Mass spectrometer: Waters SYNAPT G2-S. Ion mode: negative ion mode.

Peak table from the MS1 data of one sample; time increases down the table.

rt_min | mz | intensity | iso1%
2.58 | 487.100 | 4.0e3 | 26
2.58 | 419.113 | 3.9e3 | 16
2.58 | 555.085 | 3.3e3 | 21
2.58 | 436.014 | 3.2e3 | 24
2.58 | 413.097 | 2.7e3 | -
2.58 | 316.113 | 2.5e3 | -
2.58 | 538.184 | 2.2e3 | -
2.58 | 300.043 | 2.1e3 | -
2.58 | 606.170 | 2.0e3 | -
2.58 | 103.055 | 2.0e3 | -
2.58 | 674.153 | 2.0e3 | -
2.58 | 623.071 | 2.0e3 | -
2.58 | 222.029 | 1.9e3 | -
2.58 | 276.082 | 1.6e3 | -
2.58 | 742.139 | 1.4e3 | -
2.58 | 481.083 | 1.4e3 | -
2.58 | 309.999 | 1.3e3 | -
2.58 | 617.055 | 1.3e3 | -
2.58 | 429.998 | 1.2e3 | -
2.58 | 405.158 | 1.1e3 | -
2.58 | 388.179 | 1.1e3 | -
2.58 | 691.057 | 9.8e2 | -
2.58 | 549.069 | 8.7e2 | -
2.58 | 759.044 | 8.2e2 | -
2.58 | 413.159 | 6.8e2 | -
2.58 | 313.068 | 6.1e2 | -
2.58 | 263.995 | 6.0e2 | -
2.58 | 224.026 | 5.9e2 | -
2.58 | 363.172 | 4.3e2 | -
2.58 | 186.076 | 4.2e2 | -
2.58 | 367.098 | 3.6e2 | -
2.58 | 278.050 | 3.4e2 | -
2.58 | 274.137 | 3.4e2 | -
2.58 | 374.116 | 3.4e2 | -
2.58 | 775.941 | 3.0e2 | -
2.58 | 215.055 | 2.9e2 | -
2.58 | 301.147 | 2.6e2 | -
2.58 | 343.111 | 2.6e2 | -
2.64 | 241.081 | 2.8e3 | -
2.64 | 173.081 | 2.5e3 | -
2.64 | 241.068 | 1.5e3 | -
2.64 | 229.118 | 1.4e3 | -
2.64 | 220.060 | 7.8e2 | -
2.64 | 340.075 | 7.0e2 | -
2.64 | 324.105 | 4.4e2 | -
2.64 | 208.097 | 3.3e2 | -
2.64 | 356.142 | 2.7e2 | -
2.64 | 346.121 | 2.3e2 | -
2.71 | 188.985 | 1.0e3 | -
2.71 | 247.116 | 9.3e2 | -
2.71 | 234.075 | 8.4e2 | -
2.71 | 446.898 | 6.1e2 | -
2.71 | 345.115 | 5.4e2 | -
2.71 | 285.093 | 4.9e2 | -
2.71 | 256.081 | 4.8e2 | -
2.71 | 360.909 | 4.7e2 | -
2.71 | 243.085 | 4.1e2 | -
2.71 | 397.125 | 3.4e2 | -
2.71 | 378.124 | 3.4e2 | -
2.77 | 201.123 | 3.2e3 | -
2.77 | 394.107 | 2.4e3 | -
2.77 | 269.109 | 1.5e3 | -
2.77 | 259.128 | 1.3e3 | -
2.77 | 229.069 | 1.3e3 | -
2.77 | 225.086 | 1.0e3 | -
2.77 | 394.043 | 1.0e3 | -
2.77 | 320.042 | 7.9e2 | -
2.77 | 318.097 | 7.7e2 | -
2.77 | 326.120 | 6.8e2 | -
2.77 | 297.057 | 5.7e2 | -
2.77 | 259.079 | 5.6e2 | -
2.77 | 254.915 | 5.5e2 | -
2.77 | 154.947 | 5.5e2 | -
2.77 | 272.880 | 4.6e2 | -
2.77 | 308.112 | 4.1e2 | -
2.82 | 256.021 | 3.8e3 | -
2.82 | 158.082 | 1.7e3 | -
2.82 | 258.073 | 1.6e3 | -
2.82 | 251.054 | 1.6e3 | -
2.82 | 208.063 | 1.6e3 | -
2.82 | 236.091 | 1.4e3 | -
2.82 | 145.065 | 1.2e3 | -
2.82 | 319.040 | 1.1e3 | -
2.82 | 304.076 | 6.6e2 | -
2.82 | 389.149 | 6.3e2 | -
2.82 | 331.099 | 4.5e2 | -
2.82 | 221.044 | 4.4e2 | -
2.82 | 373.107 | 3.3e2 | -
2.82 | 238.930 | 3.2e2 | -
2.82 | 598.001 | 2.9e2 | -
2.89 | 249.061 | 2.9e3 | -
2.89 | 130.966 | 1.9e3 | -
2.89 | 260.054 | 1.8e3 | -
2.89 | 185.042 | 1.5e3 | -
2.89 | 488.169 | 1.1e3 | -
2.89 | 289.883 | 9.0e2 | -
2.89 | 192.067 | 8.6e2 | -
2.89 | 250.069 | 7.7e2 | -
2.89 | 180.066 | 7.6e2 | -
2.89 | 351.110 | 7.3e2 | -
2.89 | 282.096 | 6.7e2 | -
2.89 | 462.030 | 5.8e2 | -
2.89 | 247.010 | 5.5e2 | -
2.89 | 293.068 | 4.9e2 | -
2.89 | 321.014 | 4.6e2 | -
2.89 | 556.155 | 4.4e2 | -
2.89 | 299.074 | 4.3e2 | -
2.89 | 162.893 | 3.9e2 | -
2.89 | 253.028 | 3.2e2 | -
2.89 | 228.087 | 2.7e2 | -
2.95 | 219.065 | 1.8e3 | -
2.95 | 238.070 | 9.9e2 | -
2.95 | 121.029 | 6.3e2 | -
2.95 | 296.074 | 6.3e2 | -
2.95 | 427.063 | 5.5e2 | -
2.95 | 311.085 | 4.9e2 | -
2.95 | 333.067 | 4.2e2 | -
2.95 | 321.853 | 4.0e2 | -
2.95 | 213.074 | 3.3e2 | -
2.95 | 292.078 | 3.3e2 | -
2.95 | 234.869 | 2.6e2 | -
3.02 | 492.187 | 3.6e3 | 21
3.02 | 197.042 | 3.0e3 | -
3.02 | 367.180 | 2.7e3 | -
3.02 | 281.098 | 2.3e3 | -
3.02 | 370.144 | 1.6e3 | -
3.02 | 296.110 | 1.2e3 | -
3.02 | 259.010 | 1.2e3 | -
3.02 | 333.014 | 1.2e3 | -
3.02 | 326.059 | 1.2e3 | -
3.02 | 339.863 | 1.0e3 | -
3.02 | 448.151 | 9.5e2 | -
3.02 | 171.149 | 8.7e2 | -
3.02 | 278.101 | 8.2e2 | -
3.02 | 339.104 | 5.9e2 | -
3.02 | 400.999 | 5.8e2 | -
3.02 | 265.029 | 5.7e2 | -
3.02 | 149.024 | 5.6e2 | -
3.02 | 413.081 | 5.4e2 | -
3.02 | 273.057 | 5.3e2 | -
3.02 | 269.099 | 4.4e2 | -
3.02 | 432.082 | 2.9e2 | -
3.08 | 286.088 | 5.9e3 | 9
3.08 | 160.040 | 5.5e3 | 10
3.08 | 468.143 | 5.5e3 | 25
3.08 | 204.029 | 4.4e3 | -
3.08 | 364.097 | 2.8e3 | -
3.08 | 240.084 | 1.7e3 | -
3.08 | 315.146 | 1.4e3 | -
3.08 | 213.123 | 1.4e3 | -
3.08 | 550.228 | 1.4e3 | -
3.08 | 489.224 | 1.3e3 | -
3.08 | 281.109 | 1.2e3 | -
3.08 | 522.195 | 7.8e2 | -
3.08 | 260.090 | 7.8e2 | -
3.08 | 479.175 | 5.4e2 | -
3.08 | 212.091 | 5.1e2 | -
3.08 | 116.929 | 4.0e2 | -
3.15 | 236.054 | 1.1e3 | -
3.15 | 396.123 | 9.1e2 | -
3.15 | 317.098 | 8.9e2 | -
3.15 | 259.116 | 8.4e2 | -
3.15 | 215.102 | 7.5e2 | -
3.15 | 268.079 | 6.4e2 | -
3.15 | 273.143 | 5.9e2 | -
3.15 | 108.022 | 5.9e2 | -
3.15 | 195.029 | 5.7e2 | -
3.15 | 201.076 | 5.2e2 | -
3.15 | 180.030 | 3.1e2 | -
3.21 | 109.029 | 2.0e3 | -
3.21 | 117.055 | 1.9e3 | -
3.21 | 285.142 | 1.9e3 | -
3.21 | 377.187 | 1.4e3 | -
3.21 | 340.101 | 1.2e3 | -
3.21 | 294.098 | 1.0e3 | -
3.21 | 212.055 | 6.7e2 | -
3.21 | 172.991 | 5.7e2 | -
3.21 | 447.150 | 5.4e2 | -
3.21 | 232.923 | 4.9e2 | -
3.21 | 353.130 | 4.2e2 | -
3.21 | 438.134 | 2.7e2 | -
3.27 | 124.040 | 2.4e3 | -
3.27 | 321.061 | 1.8e3 | -
3.27 | 285.104 | 1.3e3 | -
3.27 | 359.092 | 8.5e2 | -
3.27 | 270.095 | 7.3e2 | -
3.27 | 336.101 | 6.3e2 | -
3.27 | 324.104 | 6.2e2 | -
3.27 | 338.084 | 6.0e2 | -
3.27 | 312.106 | 5.1e2 | -
3.27 | 225.038 | 4.4e2 | -
3.27 | 365.128 | 4.4e2 | -
3.27 | 381.075 | 4.3e2 | -
3.34 | 167.033 | 1.6e3 | -
3.34 | 176.035 | 1.1e3 | -
3.34 | 275.100 | 9.5e2 | -
3.34 | 242.064 | 9.4e2 | -
3.34 | 335.076 | 8.1e2 | -
3.34 | 378.116 | 7.4e2 | -
3.34 | 278.119 | 5.9e2 | -
